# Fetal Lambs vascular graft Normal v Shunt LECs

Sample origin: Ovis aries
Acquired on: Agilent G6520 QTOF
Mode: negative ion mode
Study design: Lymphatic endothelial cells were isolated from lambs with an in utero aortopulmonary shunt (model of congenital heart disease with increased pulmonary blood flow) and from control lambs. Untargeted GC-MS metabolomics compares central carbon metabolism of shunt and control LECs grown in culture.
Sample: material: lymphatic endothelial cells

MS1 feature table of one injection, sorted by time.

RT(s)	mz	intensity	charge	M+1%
1206	211.001	1.9e3	-	-
1206	909.005	1.5e3	-	-
1206	290.967	1.1e3	-	-
1206	300.991	9.6e2	-	-
1207	782.029	1.4e3	-	-
1207	434.536	1.4e3	-	-
1207	196.876	1.1e3	-	-
1207	453.000	9.0e2	-	-
1208	254.899	1.4e3	-	-
1208	320.024	1.3e3	-	-
1208	820.072	1.2e3	1	53
1209	545.988	1.5e3	-	-
1209	282.251	1.4e3	-	-
1209	501.978	1.4e3	-	-
1209	379.534	1.1e3	-	-
1210	378.527	1.8e3	-	-
1210	814.078	1.6e3	-	-
1210	818.068	1.1e3	-	-
1211	380.542	2.1e3	-	-
1211	485.980	1.7e3	-	-
1211	398.540	1.4e3	-	-
1212	780.027	1.7e3	-	-
1212	438.858	1.4e3	-	-
1212	541.975	1.3e3	-	-
1212	223.024	1.1e3	-	-
1213	265.031	1.0e3	-	-
1214	408.857	1.2e3	-	-
1214	597.969	1.2e3	-	-
1215	636.014	2.0e3	-	-
1215	194.938	1.5e3	-	-
1215	436.862	1.4e3	-	-
1215	451.519	1.1e3	-	-
1215	412.536	1.1e3	-	-
1215	256.897	1.0e3	-	-
1215	440.929	8.8e2	-	-
1216	393.540	2.0e3	2	25
1216	412.529	1.6e3	-	-
1216	234.916	1.2e3	-	-
1216	170.832	9.6e2	-	-
1216	790.067	9.2e2	-	-
1216	199.170	9.1e2	-	-
1217	706.993	1.6e3	-	-
1218	956.974	1.5e3	-	-
1218	275.017	1.2e3	-	-
1218	558.061	1.0e3	-	-
1218	398.856	9.9e2	-	-
1218	325.184	9.4e2	-	-
1218	337.899	9.1e2	-	-
1218	264.036	8.7e2	-	-
1219	384.964	1.0e3	-	-
1219	322.928	9.4e2	-	-
1220	196.884	1.2e3	-	-
1221	174.957	1.9e3	-	-
1221	412.836	1.6e3	-	-
1221	218.927	1.1e3	-	-
1221	256.898	1.0e3	-	-
1221	280.941	9.7e2	-	-
1222	435.542	2.0e3	-	-
1222	352.855	1.7e3	-	-
1222	156.944	1.2e3	-	-
1222	438.858	1.1e3	-	-
1222	278.943	1.1e3	-	-
1223	415.039	2.0e3	-	-
1223	248.971	2.0e3	-	-
1223	414.846	1.3e3	-	-
1223	293.890	9.1e2	-	-
1224	122.033	1.5e3	-	-
1224	229.012	1.5e3	-	-
1224	197.039	1.3e3	-	-
1225	116.962	2.0e3	-	-
1225	1031.014	1.0e3	-	-
1225	473.843	9.8e2	-	-
1226	223.021	1.4e3	-	-
1226	311.168	8.8e2	-	-
1227	191.018	2.0e3	-	-
1227	410.857	1.4e3	-	-
1228	289.033	1.4e3	-	-
1229	476.839	1.2e3	-	-
1229	176.045	9.8e2	-	-
1229	282.253	9.2e2	-	-
1229	176.929	9.0e2	-	-
1230	254.901	1.7e3	-	-
1230	259.020	1.6e3	-	-
1230	436.862	1.4e3	-	-
1231	448.003	1.5e3	-	-
1231	456.830	1.4e3	1	47
1231	424.836	9.7e2	-	-
1232	226.940	1.1e3	-	-
1232	340.947	1.1e3	-	-
1232	158.920	1.0e3	-	-
1233	191.016	2.1e3	-	-
1233	194.937	1.8e3	-	-
1233	278.942	1.3e3	-	-
1233	256.235	1.2e3	-	-
1233	412.920	1.0e3	-	-
1234	216.923	1.1e3	-	-
1235	218.923	1.0e3	-	-
1236	120.038	2.3e3	-	-
1236	193.026	2.1e3	-	-
1236	412.832	1.7e3	-	-
1236	398.861	1.6e3	-	-
1236	226.944	1.5e3	-	-
1236	1031.981	1.2e3	-	-
1236	335.900	1.2e3	-	-
1237	77.040	1.2e3	-	-
1237	407.278	1.0e3	-	-
1238	254.903	1.7e3	-	-
1238	166.023	1.4e3	-	-
1238	156.947	1.3e3	-	-
1238	196.879	1.2e3	-	-
1239	534.807	1.7e3	-	-
1239	456.830	1.7e3	1	40
1239	122.968	1.1e3	-	-
1239	218.928	9.0e2	-	-
1239	978.977	8.8e2	-	-
1240	122.031	1.6e3	-	-
1240	395.866	1.3e3	-	-
1240	257.922	9.5e2	-	-
1241	414.852	1.5e3	-	-
1241	294.889	9.7e2	-	-
1242	370.869	1.3e3	-	-
1242	252.904	1.2e3	-	-
1243	475.841	1.6e3	-	-
1243	440.861	1.4e3	-	-
1243	476.841	1.3e3	-	-
1243	337.897	1.2e3	-	-
1244	456.836	1.4e3	-	-
1244	318.511	1.4e3	-	-
1244	518.852	1.1e3	-	-
1245	252.907	1.2e3	-	-
1245	384.963	1.1e3	-	-
1246	398.545	1.5e3	-	-
1246	300.994	9.9e2	-	-
1246	325.181	9.7e2	-	-
1247	234.919	1.4e3	-	-
1247	201.025	1.3e3	-	-
1247	807.987	1.3e3	-	-
1247	222.026	9.3e2	-	-
1248	194.934	1.4e3	-	-
1249	528.459	1.5e3	-	-
1249	434.875	1.0e3	-	-
1250	609.957	1.3e3	-	-
1250	387.062	1.2e3	-	-
1250	550.946	1.2e3	-	-
1250	538.953	1.0e3	-	-
1250	382.546	9.3e2	2	44
1251	194.887	1.8e3	-	-
1251	276.948	1.4e3	-	-
1251	408.861	1.2e3	-	-
1251	417.531	1.1e3	-	-
1251	513.972	1.1e3	-	-
1251	226.944	1.0e3	-	-
1251	515.004	8.9e2	-	-
1252	1012.979	1.7e3	1	28
1252	278.944	1.2e3	-	-
1252	691.974	1.2e3	-	-
1252	645.926	1.2e3	1	43
1252	216.925	1.1e3	-	-
1252	607.924	9.6e2	-	-
1252	487.974	9.6e2	-	-
1253	623.944	1.6e3	1	39
1253	814.089	1.5e3	1	47
1253	197.036	1.1e3	-	-
1253	589.971	1.1e3	-	-
1253	418.515	1.1e3	-	-
1254	1034.957	2.0e3	-	-
1254	466.509	1.8e3	2	42
1254	392.902	1.8e3	-	-
1254	588.975	1.7e3	-	-
1254	457.505	1.3e3	-	-
1254	524.960	1.3e3	-	-
1254	199.169	1.1e3	-	-
1254	625.931	1.0e3	-	-
1254	496.493	9.1e2	-	-
1255	661.938	1.7e3	-	-
1255	171.138	1.2e3	-	-
1255	535.957	1.1e3	-	-
1255	546.952	1.0e3	-	-
1255	256.894	9.8e2	-	-
1256	436.858	1.6e3	-	-
1256	643.932	1.4e3	-	-
1256	406.863	1.1e3	-	-
1256	264.034	1.0e3	-	-
1256	354.857	8.8e2	-	-
1257	503.998	1.4e3	-	-
1257	583.965	1.1e3	-	-
1258	548.945	1.4e3	-	-
1258	227.200	1.1e3	-	-
1258	209.006	1.1e3	-	-
1258	263.988	9.9e2	-	-
1258	176.933	9.5e2	-	-
1259	433.290	1.5e3	-	-
1260	251.015	9.4e2	-	-
1262	276.945	1.5e3	-	-
1262	410.853	1.5e3	-	-
1262	352.852	1.5e3	-	-
1262	354.853	1.1e3	-	-
1262	216.922	1.0e3	-	-
1262	243.967	9.0e2	-	-
1263	293.890	1.0e3	-	-
